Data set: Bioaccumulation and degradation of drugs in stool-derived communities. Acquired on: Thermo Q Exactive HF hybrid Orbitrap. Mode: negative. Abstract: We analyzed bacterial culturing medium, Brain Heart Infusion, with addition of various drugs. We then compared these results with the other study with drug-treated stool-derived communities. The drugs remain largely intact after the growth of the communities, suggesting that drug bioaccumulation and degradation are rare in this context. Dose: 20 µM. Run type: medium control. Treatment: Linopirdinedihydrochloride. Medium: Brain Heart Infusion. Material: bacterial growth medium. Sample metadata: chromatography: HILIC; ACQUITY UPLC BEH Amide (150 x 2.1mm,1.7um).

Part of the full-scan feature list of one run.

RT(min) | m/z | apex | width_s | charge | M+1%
0.86 | 432.145 | 2.4e5 | 3 | - | -
0.86 | 304.048 | 2.1e5 | 4 | - | -
0.86 | 183.039 | 2.1e5 | 4 | - | -
0.86 | 173.926 | 1.8e5 | 5 | - | -
0.86 | 234.061 | 1.6e5 | 4 | - | -
0.86 | 155.001 | 1.6e5 | 8 | - | -
0.86 | 172.991 | 1.4e5 | 3 | - | -
0.86 | 264.094 | 1.3e5 | 3 | - | -
0.86 | 265.096 | 1.3e5 | 3 | - | -
0.86 | 153.066 | 1.3e5 | 4 | - | -
0.87 | 325.120 | 1.0e6 | 7 | 1 | 20
0.87 | 389.052 | 4.7e5 | 8 | - | -
0.87 | 296.082 | 3.9e5 | 6 | - | -
0.87 | 143.045 | 2.5e5 | 5 | - | -
0.87 | 601.159 | 2.3e5 | 4 | - | -
0.87 | 239.997 | 2.0e5 | 7 | - | -
0.88 | 89.004 | 1.9e5 | 4 | - | -
0.89 | 169.061 | 1.1e6 | 5 | - | -
0.89 | 272.125 | 8.9e5 | 5 | - | -
0.89 | 134.046 | 7.4e5 | 7 | - | -
0.89 | 182.045 | 6.5e5 | 8 | - | -
0.89 | 242.093 | 1.4e5 | 5 | - | -
0.90 | 272.104 | 1.1e6 | 6 | - | -
0.90 | 318.110 | 9.8e5 | 6 | 1 | 18
0.90 | 538.210 | 7.1e5 | 3 | 1 | 31
0.90 | 282.128 | 4.8e5 | 7 | - | -
0.90 | 253.083 | 4.1e5 | 5 | - | -
0.90 | 355.076 | 4.0e5 | 3 | - | -
0.90 | 75.008 | 3.4e5 | 6 | - | -
0.90 | 567.247 | 2.0e5 | 3 | - | -
0.90 | 432.181 | 1.9e5 | 4 | - | -
0.90 | 308.081 | 1.8e5 | 6 | - | -
0.90 | 426.245 | 1.8e5 | 5 | - | -
0.90 | 227.117 | 1.4e5 | 3 | - | -
0.91 | 468.247 | 1.3e6 | 5 | 1 | 26
0.91 | 181.098 | 3.3e5 | 5 | - | -
0.91 | 278.109 | 1.7e5 | 5 | - | -
0.91 | 277.060 | 1.1e6 | 7 | - | -
0.91 | 483.211 | 9.5e5 | 3 | - | -
0.91 | 341.044 | 8.1e5 | 5 | 1 | 17
0.91 | 219.077 | 7.4e5 | 6 | - | -
0.91 | 514.231 | 5.5e5 | 4 | 1 | 38
0.91 | 276.112 | 4.2e5 | 11 | - | -
0.91 | 79.956 | 3.5e5 | 4 | - | -
0.91 | 127.039 | 3.2e5 | 7 | - | -
0.91 | 147.032 | 2.8e5 | 2 | - | -
0.91 | 85.029 | 1.9e5 | 7 | - | -
0.91 | 306.110 | 1.7e5 | 3 | - | -
0.91 | 357.130 | 1.4e5 | 5 | - | -
0.92 | 309.109 | 1.3e6 | 6 | 1 | 15
0.92 | 114.019 | 7.1e5 | 6 | - | -
0.92 | 197.129 | 6.2e5 | 4 | - | -
0.92 | 80.964 | 4.4e5 | 3 | - | -
0.92 | 129.019 | 4.3e5 | 5 | - | -
0.92 | 279.057 | 4.0e5 | 6 | - | -
0.92 | 248.077 | 3.8e5 | 6 | - | -
0.92 | 182.028 | 3.7e5 | 9 | - | -
0.92 | 506.233 | 2.7e5 | 4 | - | -
0.92 | 537.166 | 2.4e5 | 5 | - | -
0.92 | 273.108 | 2.2e5 | 5 | - | -
0.92 | 256.119 | 2.1e5 | 3 | - | -
0.92 | 169.014 | 1.9e5 | 3 | - | -
0.92 | 181.061 | 1.8e5 | 4 | - | -
0.92 | 288.073 | 1.6e5 | 3 | - | -
0.92 | 279.093 | 1.5e5 | 4 | - | -
0.92 | 165.989 | 1.5e5 | 7 | - | -
0.92 | 221.024 | 1.5e5 | 2 | - | -
0.92 | 125.024 | 1.4e5 | 4 | - | -
0.92 | 369.036 | 1.3e5 | 4 | - | -
0.92 | 364.165 | 1.3e5 | 6 | - | -
0.93 | 275.104 | 1.3e6 | 5 | - | -
0.93 | 190.076 | 1.2e6 | 3 | - | -
0.93 | 482.262 | 1.2e6 | 4 | - | -
0.93 | 143.034 | 9.4e5 | 4 | - | -
0.93 | 60.280 | 6.0e5 | 5 | - | -
0.93 | 60.279 | 5.4e5 | 5 | - | -
0.93 | 242.117 | 4.7e5 | 6 | - | -
0.93 | 301.083 | 4.0e5 | 3 | - | -
0.93 | 169.098 | 3.7e5 | 3 | - | -
0.93 | 477.246 | 3.5e5 | 4 | - | -
0.93 | 204.087 | 2.9e5 | 3 | - | -
0.93 | 517.231 | 2.9e5 | 4 | - | -
0.93 | 271.166 | 1.8e5 | 2 | - | -
0.93 | 779.293 | 1.7e5 | 4 | - | -
0.93 | 140.985 | 1.5e5 | 6 | - | -
0.93 | 186.040 | 1.4e6 | 5 | - | -
0.93 | 202.072 | 1.1e6 | 7 | 1 | 13
0.93 | 158.045 | 1.1e6 | 7 | - | -
0.93 | 286.141 | 1.0e6 | 7 | - | -
0.93 | 331.115 | 9.0e5 | 2 | 1 | 26
0.93 | 271.096 | 7.9e5 | 4 | - | -
0.93 | 247.099 | 7.3e5 | 2 | - | -
0.93 | 287.125 | 7.0e5 | 6 | - | -
0.93 | 152.986 | 4.0e5 | 7 | - | -
0.93 | 288.109 | 4.0e5 | 8 | - | -
0.93 | 273.093 | 3.3e5 | 4 | - | -
0.93 | 171.946 | 2.7e5 | 3 | - | -
0.93 | 386.114 | 2.6e5 | 3 | - | -
0.93 | 238.049 | 2.6e5 | 3 | - | -
0.93 | 135.011 | 2.6e5 | 3 | - | -
0.93 | 269.034 | 2.5e5 | 6 | - | -
0.93 | 99.044 | 2.3e5 | 4 | - | -
0.93 | 596.331 | 2.3e5 | 4 | - | -
0.93 | 138.986 | 2.3e5 | 3 | - | -
0.93 | 502.231 | 2.1e5 | 5 | - | -
0.93 | 285.029 | 1.9e5 | 2 | - | -
0.93 | 269.006 | 1.9e5 | 6 | - | -
0.93 | 162.982 | 1.9e5 | 4 | - | -
0.93 | 192.023 | 1.8e5 | 7 | - | -
0.93 | 246.098 | 1.5e5 | 3 | - | -
0.94 | 181.050 | 1.3e6 | 5 | - | -
0.94 | 505.230 | 1.2e6 | 5 | - | -
0.94 | 283.130 | 7.7e5 | 11 | - | -
0.94 | 245.984 | 7.3e5 | 3 | - | -
0.94 | 385.071 | 5.8e5 | 4 | - | -
0.94 | 159.029 | 5.6e5 | 8 | - | -
0.94 | 277.096 | 5.3e5 | 5 | - | -
0.94 | 140.035 | 4.7e5 | 6 | - | -
0.94 | 142.050 | 4.3e5 | 11 | - | -
0.94 | 127.000 | 4.2e5 | 3 | - | -
0.94 | 269.114 | 3.9e5 | 4 | - | -
0.94 | 386.157 | 3.8e5 | 4 | - | -
0.94 | 187.072 | 3.6e5 | 7 | - | -
0.94 | 181.017 | 3.3e5 | 5 | - | -
0.94 | 276.055 | 2.9e5 | 7 | - | -
0.94 | 271.040 | 2.9e5 | 5 | - | -
0.94 | 184.061 | 2.7e5 | 5 | - | -
0.94 | 264.037 | 2.6e5 | 3 | - | -
0.94 | 184.097 | 2.6e5 | 5 | - | -
0.94 | 223.109 | 2.5e5 | 5 | - | -
0.94 | 235.072 | 2.1e5 | 4 | - | -
0.94 | 208.010 | 2.0e5 | 2 | - | -
0.94 | 337.030 | 1.9e5 | 7 | - | -
0.94 | 423.178 | 1.9e5 | 2 | - | -
0.94 | 321.018 | 1.9e5 | 7 | - | -
0.94 | 273.055 | 1.9e5 | 3 | - | -
0.94 | 219.008 | 1.4e5 | 3 | - | -
0.94 | 289.012 | 1.3e5 | 7 | - | -
0.94 | 171.066 | 1.3e5 | 4 | - | -
0.95 | 263.104 | 7.1e5 | 6 | - | -
0.95 | 316.151 | 6.8e5 | 3 | - | -
0.95 | 147.097 | 6.4e5 | 6 | - | -
0.95 | 80.964 | 5.7e5 | 2 | - | -
0.95 | 200.092 | 4.7e5 | 4 | - | -
0.95 | 362.136 | 4.3e5 | 2 | - | -
0.95 | 128.071 | 4.0e5 | 5 | - | -
0.95 | 273.017 | 3.9e5 | 10 | - | -
0.95 | 350.136 | 3.9e5 | 2 | - | -
0.95 | 192.076 | 3.7e5 | 2 | - | -
0.95 | 229.952 | 3.2e5 | 3 | - | -
0.95 | 355.207 | 3.1e5 | 5 | - | -
0.95 | 122.975 | 3.0e5 | 11 | - | -
0.95 | 119.034 | 2.7e5 | 4 | - | -
0.95 | 230.067 | 2.7e5 | 2 | - | -
0.95 | 255.026 | 2.4e5 | 7 | - | -
0.95 | 172.007 | 2.2e5 | 5 | - | -
0.95 | 205.017 | 1.8e5 | 3 | - | -
0.95 | 212.056 | 1.7e5 | 4 | - | -
0.95 | 181.995 | 1.6e5 | 4 | - | -
0.95 | 279.018 | 1.6e5 | 5 | - | -
0.95 | 460.231 | 9.7e5 | 2 | - | -
0.95 | 94.994 | 8.1e5 | 5 | - | -
0.95 | 157.011 | 4.9e5 | 4 | - | -
0.95 | 135.026 | 4.6e5 | 9 | - | -
0.95 | 99.925 | 4.1e5 | 10 | - | -
0.95 | 231.967 | 3.8e5 | 3 | - | -
0.95 | 354.139 | 3.2e5 | 2 | - | -
0.95 | 223.020 | 3.1e5 | 13 | - | -
0.95 | 201.088 | 2.6e5 | 2 | - | -
0.95 | 242.049 | 2.3e5 | 5 | - | -
0.95 | 205.071 | 1.5e5 | 3 | - | -
0.96 | 363.141 | 6.3e5 | 2 | - | -
0.96 | 156.030 | 6.0e5 | 4 | - | -
0.96 | 323.007 | 4.9e5 | 3 | - | -
0.96 | 79.956 | 4.5e5 | 5 | - | -
0.96 | 114.024 | 3.8e5 | 4 | - | -
0.96 | 299.079 | 3.4e5 | 8 | - | -
0.96 | 482.213 | 3.0e5 | 3 | - | -
0.96 | 103.003 | 1.9e5 | 6 | - | -
0.96 | 291.200 | 1.8e5 | 3 | - | -
0.97 | 366.177 | 1.4e6 | 3 | 1 | 21
0.97 | 172.061 | 1.2e6 | 10 | - | -
0.97 | 87.008 | 1.2e6 | 5 | - | -
0.97 | 160.061 | 7.8e5 | 4 | - | -
0.97 | 308.135 | 7.3e5 | 4 | - | -
0.97 | 278.981 | 5.4e5 | 3 | - | -
0.97 | 256.077 | 5.2e5 | 3 | - | -
0.97 | 415.220 | 5.1e5 | 4 | - | -
0.97 | 211.008 | 4.7e5 | 14 | - | -
0.97 | 315.125 | 3.8e5 | 3 | - | -
0.97 | 145.033 | 3.6e5 | 5 | - | -
0.97 | 146.082 | 3.3e5 | 3 | - | -
0.97 | 155.034 | 2.3e5 | 3 | - | -
0.97 | 214.072 | 2.1e5 | 6 | - | -
0.97 | 316.121 | 1.5e6 | 4 | 1 | 18
0.97 | 330.167 | 1.5e6 | 4 | 1 | 23
0.97 | 232.975 | 1.4e6 | 3 | - | -
0.97 | 254.080 | 1.4e6 | 4 | - | -
0.97 | 332.096 | 1.2e6 | 3 | - | -
0.97 | 281.099 | 1.0e6 | 4 | - | -
